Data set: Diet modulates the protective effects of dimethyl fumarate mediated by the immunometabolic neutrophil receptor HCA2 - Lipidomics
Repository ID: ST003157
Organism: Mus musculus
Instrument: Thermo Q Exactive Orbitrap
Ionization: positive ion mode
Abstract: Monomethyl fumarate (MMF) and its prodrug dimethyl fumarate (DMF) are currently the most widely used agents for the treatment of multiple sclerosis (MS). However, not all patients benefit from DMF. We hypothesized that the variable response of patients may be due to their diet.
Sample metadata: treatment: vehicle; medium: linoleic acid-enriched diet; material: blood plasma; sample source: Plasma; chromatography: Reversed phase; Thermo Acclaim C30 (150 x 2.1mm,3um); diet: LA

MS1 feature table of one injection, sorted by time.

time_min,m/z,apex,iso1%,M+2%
5.20,1138.725,2.5e5,-,-
5.20,930.337,2.4e5,-,-
5.20,875.303,2.3e5,58,-
5.24,934.641,3.7e6,64,19
5.24,939.595,3.6e6,64,28
5.24,955.569,3.6e6,62,25
5.24,886.309,2.4e5,-,-
5.27,554.334,4.7e5,-,-
5.31,592.433,6.6e5,-,-
5.31,722.532,6.2e5,-,-
5.31,1035.919,5.4e5,28,-
5.31,1012.650,2.9e5,193,-
5.35,564.438,1.6e6,33,-
5.35,566.418,1.3e6,34,-
5.35,700.494,9.6e5,36,-
5.35,1013.906,7.1e5,-,-
5.35,1024.660,5.1e5,-,-
5.35,1012.898,4.7e5,-,-
5.35,1046.926,4.2e5,96,-
5.35,1023.905,4.0e5,-,-
5.35,1034.911,3.4e5,-,-
5.35,1057.931,3.2e5,86,-
5.35,678.515,3.1e5,-,-
5.35,1045.918,2.7e5,-,-
5.35,588.400,2.4e5,-,-
5.37,538.423,4.1e6,33,6
5.37,774.564,1.1e6,-,-
5.37,663.507,7.0e5,36,-
5.37,957.866,6.9e5,81,-
5.37,560.405,6.1e5,-,-
5.37,990.885,5.6e5,102,-
5.37,1001.892,4.9e5,-,-
5.37,1047.176,4.2e5,63,-
5.37,832.544,2.7e5,-,-
5.37,1069.189,2.3e5,-,-
5.42,991.137,6.3e5,-,-
5.42,946.860,6.1e5,-,-
5.42,947.111,6.0e5,-,-
5.42,1024.912,6.0e5,80,-
5.42,968.873,6.0e5,89,-
5.42,979.879,5.4e5,-,-
5.42,1036.171,5.1e5,64,-
5.42,888.332,3.6e5,-,-
5.46,1002.899,7.7e5,78,-
5.46,1003.151,7.6e5,18,-
5.46,981.389,7.3e5,-,-
5.46,980.130,6.5e5,-,-
5.46,969.124,6.4e5,-,-
5.46,958.117,6.3e5,-,-
5.46,1025.164,6.0e5,-,-
5.46,1036.422,4.2e5,-,-
5.46,694.502,3.4e5,-,-
5.46,772.615,2.5e5,-,-
5.46,992.898,2.5e5,-,-
5.49,451.339,1.2e6,27,-
5.49,1014.409,5.6e5,-,-
5.49,1014.660,3.8e5,-,-
5.49,935.601,3.7e5,-,-
5.49,1025.667,3.4e5,-,-
5.49,1045.676,3.1e5,-,-
5.49,843.803,2.5e5,-,-
5.51,684.502,8.9e5,39,-
5.51,510.451,4.0e5,34,-
5.51,914.343,3.8e5,-,-
5.51,662.520,2.5e5,-,-
5.54,991.894,8.7e5,76,-
5.54,790.560,5.7e5,47,-
5.54,925.350,4.6e5,-,-
5.54,810.783,2.4e5,-,-
5.56,969.880,9.8e5,68,-
5.56,980.634,6.8e5,152,-
5.56,925.099,5.7e5,-,-
5.56,935.854,5.5e5,91,-
5.56,959.629,5.1e5,-,-
5.56,484.436,2.8e5,-,-
5.59,958.874,8.6e5,83,-
5.59,816.575,8.6e5,50,-
5.59,1233.732,7.8e5,71,-
5.59,936.105,7.8e5,92,-
5.59,947.615,7.7e5,118,-
5.59,991.641,6.6e5,139,-
5.59,441.297,6.3e5,28,-
5.59,1255.713,4.5e5,61,-
5.59,389.973,2.9e5,-,-
5.59,788.769,2.6e5,-,-
5.62,980.887,9.6e5,-,-
5.62,937.113,8.5e5,-,-
5.62,969.628,7.2e5,136,-
5.62,947.362,7.0e5,155,-
5.62,914.848,7.0e5,58,-
5.62,925.855,6.8e5,82,-
5.62,915.101,6.6e5,-,-
5.62,924.847,5.2e5,-,-
5.62,992.647,5.2e5,-,-
5.62,986.980,5.0e5,-,-
5.62,1001.651,4.7e5,-,-
5.62,937.617,4.5e5,-,-
5.62,833.048,4.2e5,-,-
5.62,926.609,4.2e5,-,-
5.62,913.841,4.0e5,-,-
